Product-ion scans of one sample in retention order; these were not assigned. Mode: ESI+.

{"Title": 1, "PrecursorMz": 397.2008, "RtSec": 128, "m_z": [397.2013, 377.3335, 377.3024, 377.0903, 321.0370, 321.0227, 274.9784, 263.1279, 197.0921, 195.1252, 165.0327, 147.0201, 133.0644, 119.0852], "h": [34, 8, 13, 59, 21, 8, 9, 12, 9, 20, 14, 19, 8, 100]}

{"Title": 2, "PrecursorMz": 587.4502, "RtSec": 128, "m_z": [506.2443, 489.2182, 433.1555, 377.0933, 321.0302, 165.0307, 147.0207], "h": [10, 56, 54, 100, 51, 5, 10]}

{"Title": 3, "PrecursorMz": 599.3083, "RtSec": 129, "m_z": [599.3143, 587.4406, 531.2676, 506.2455, 489.2188, 433.1540, 377.0915, 335.1842, 321.0292, 241.0631, 119.0865], "h": [24, 8, 10, 12, 68, 51, 100, 5, 45, 5, 6]}

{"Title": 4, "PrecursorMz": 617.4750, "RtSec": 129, "m_z": [617.4751, 599.4652, 599.3793, 599.3132, 587.4236, 557.1672, 531.2905, 531.2700, 506.2422, 489.2143, 433.1557, 377.0933, 321.0305, 129.1037], "h": [100, 5, 2, 7, 2, 5, 3, 4, 4, 18, 17, 21, 10, 4]}

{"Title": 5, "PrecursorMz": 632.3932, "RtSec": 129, "m_z": [632.3955, 617.4781, 617.3462, 616.4669, 616.3398, 616.1783, 489.2195, 433.1564, 377.0941, 102.1290, 101.1086], "h": [74, 100, 7, 19, 4, 13, 8, 6, 10, 28, 4]}

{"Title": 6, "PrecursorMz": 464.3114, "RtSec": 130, "m_z": [464.3131, 438.3770, 421.3517, 394.3512, 386.4030, 377.3247, 310.3095, 292.2989, 239.1489, 195.1219, 177.1118, 171.1373, 133.0858, 88.1131], "h": [33, 96, 59, 15, 7, 21, 5, 9, 100, 11, 7, 10, 8, 5]}

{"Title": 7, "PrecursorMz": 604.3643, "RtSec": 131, "m_z": [591.4605, 591.3345, 589.3259], "h": [19, 60, 100]}

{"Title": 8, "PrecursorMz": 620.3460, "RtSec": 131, "m_z": [615.4567, 595.4967, 591.3354, 589.3282, 577.4814, 559.4719, 337.2352, 132.1380], "h": [100, 10, 12, 21, 16, 6, 5, 5]}

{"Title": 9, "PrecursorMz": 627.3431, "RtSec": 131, "m_z": [627.3350, 620.5016, 620.4797, 620.3860, 615.4575, 595.4964, 591.3489, 589.3283, 577.4833, 559.4805, 337.2315, 97.0761], "h": [8, 5, 6, 27, 100, 14, 8, 20, 16, 6, 4, 6]}

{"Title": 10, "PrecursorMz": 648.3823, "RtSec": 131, "m_z": [627.5317, 627.4589, 627.4230, 627.3427, 620.4926, 620.3842, 620.3314, 615.4571, 595.4898, 591.3354, 589.3265, 577.4868, 559.4688, 118.0427], "h": [9, 5, 7, 10, 13, 24, 5, 100, 11, 12, 19, 13, 9, 6]}

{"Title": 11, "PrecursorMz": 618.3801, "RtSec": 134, "m_z": [618.3727, 468.3904, 468.3191, 451.3791, 433.3686, 428.3738, 415.3594, 405.3702, 283.1761, 88.1117], "h": [84, 19, 10, 10, 15, 100, 24, 5, 4, 20]}

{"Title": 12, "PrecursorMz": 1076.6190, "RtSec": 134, "m_z": [1076.6261, 628.5018, 618.4820, 546.3536, 487.2814, 415.2529], "h": [38, 79, 5, 100, 6, 19]}

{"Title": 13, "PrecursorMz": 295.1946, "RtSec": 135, "m_z": [295.1975, 278.1635, 274.2746, 274.1710, 257.2461, 243.1215, 233.0711, 179.1192, 173.1291, 171.1178, 133.0636, 127.0843, 119.0898, 56.9687], "h": [71, 7, 100, 38, 5, 7, 6, 13, 10, 8, 27, 7, 5, 21]}

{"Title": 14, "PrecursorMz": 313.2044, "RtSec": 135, "m_z": [313.2066, 295.2723, 295.2273, 295.2047, 295.1270, 278.1800, 274.2755, 274.1688, 205.0826, 189.1290, 162.0962, 149.0222, 133.0626, 91.0553], "h": [100, 3, 5, 11, 6, 6, 18, 3, 14, 3, 3, 54, 3, 29]}

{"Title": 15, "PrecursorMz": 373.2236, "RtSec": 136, "m_z": [373.2231, 355.2823, 350.3296, 333.3040, 331.2178, 313.2043, 151.0966], "h": [8, 100, 8, 11, 22, 33, 7]}

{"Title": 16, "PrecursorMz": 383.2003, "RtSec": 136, "m_z": [383.2010, 373.2215, 355.2811, 350.3266, 333.3032, 331.2150, 313.2054, 301.2126, 301.1405, 119.0843], "h": [83, 8, 100, 6, 8, 19, 30, 4, 6, 6]}

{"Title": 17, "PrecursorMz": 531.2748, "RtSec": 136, "m_z": [531.2727, 524.3729, 506.3631, 472.3092, 447.2853, 341.3043, 184.0730, 124.9988, 119.0848], "h": [15, 47, 29, 5, 5, 14, 100, 11, 8]}

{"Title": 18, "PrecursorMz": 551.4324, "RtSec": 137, "m_z": [551.4340, 548.3604, 531.3841, 531.2731, 524.3718, 489.2854, 488.2857], "h": [4, 100, 5, 31, 4, 53, 9]}

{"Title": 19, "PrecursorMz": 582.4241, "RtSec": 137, "m_z": [582.4260, 553.2597, 548.3606, 524.3726, 506.3623, 184.0731], "h": [13, 4, 5, 100, 6, 10]}

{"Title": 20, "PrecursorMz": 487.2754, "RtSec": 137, "m_z": [487.2789, 341.2935, 146.9832, 119.0909, 59.0627], "h": [100, 8, 13, 1, 5]}

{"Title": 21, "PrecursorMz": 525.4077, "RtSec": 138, "m_z": [523.7051, 507.3634, 492.3477, 448.2895, 342.3084, 258.1091, 185.0751, 184.0721, 124.9991, 105.1098, 104.1068, 86.0964], "h": [10, 96, 13, 5, 12, 5, 44, 100, 8, 10, 24, 5]}

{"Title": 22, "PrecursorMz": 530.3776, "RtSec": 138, "m_z": [530.3793, 525.3759, 507.3647, 471.3061, 342.3090, 185.0762, 184.0730, 124.9996], "h": [54, 100, 34, 18, 8, 25, 87, 6]}

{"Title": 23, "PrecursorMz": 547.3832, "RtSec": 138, "m_z": [488.2846, 487.2816, 342.3084, 341.3065, 146.9813, 104.1069], "h": [100, 85, 6, 10, 8, 10]}

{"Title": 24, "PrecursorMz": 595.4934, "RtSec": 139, "m_z": [595.4913, 577.4802, 562.3270, 550.3768, 547.3547, 503.2535, 488.2841, 487.2816], "h": [9, 11, 100, 9, 53, 18, 38, 7]}

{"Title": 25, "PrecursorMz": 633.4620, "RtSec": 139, "m_z": [633.4547, 595.4941, 577.4815, 573.4200, 562.3272, 560.4783, 559.4767, 550.3788, 547.3557, 503.2611, 488.2833, 487.2731], "h": [100, 7, 11, 4, 59, 3, 6, 6, 31, 8, 21, 3]}

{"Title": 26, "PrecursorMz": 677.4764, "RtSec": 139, "m_z": [677.4826, 633.4584, 577.4827, 562.3291, 547.3612, 503.2555, 488.2856], "h": [18, 100, 7, 25, 15, 5, 8]}

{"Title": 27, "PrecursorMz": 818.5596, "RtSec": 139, "m_z": [818.5648, 677.4874, 633.4541, 617.1832, 562.3300, 547.3613, 503.2501, 488.2857], "h": [100, 30, 92, 6, 26, 12, 4, 7]}

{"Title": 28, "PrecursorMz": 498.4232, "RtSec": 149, "m_z": [498.4246, 481.3991, 481.2983, 300.2887, 285.1812, 284.1776, 283.2672, 283.1744, 203.1262, 178.1148, 177.1113, 135.0891, 134.0883, 133.0856], "h": [100, 19, 3, 43, 28, 28, 3, 17, 2, 3, 4, 2, 4, 9]}

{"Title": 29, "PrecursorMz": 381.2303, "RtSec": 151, "m_z": [381.2342, 357.2324, 339.2219, 327.2274, 327.0772, 321.2111], "h": [8, 6, 77, 100, 11, 21]}

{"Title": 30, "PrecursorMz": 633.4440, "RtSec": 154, "m_z": [633.4478, 617.4756, 553.2573, 550.3869, 457.3500, 337.2363], "h": [12, 100, 15, 8, 7, 5]}

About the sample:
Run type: pooled QC
Method: QTOF positive mode
Data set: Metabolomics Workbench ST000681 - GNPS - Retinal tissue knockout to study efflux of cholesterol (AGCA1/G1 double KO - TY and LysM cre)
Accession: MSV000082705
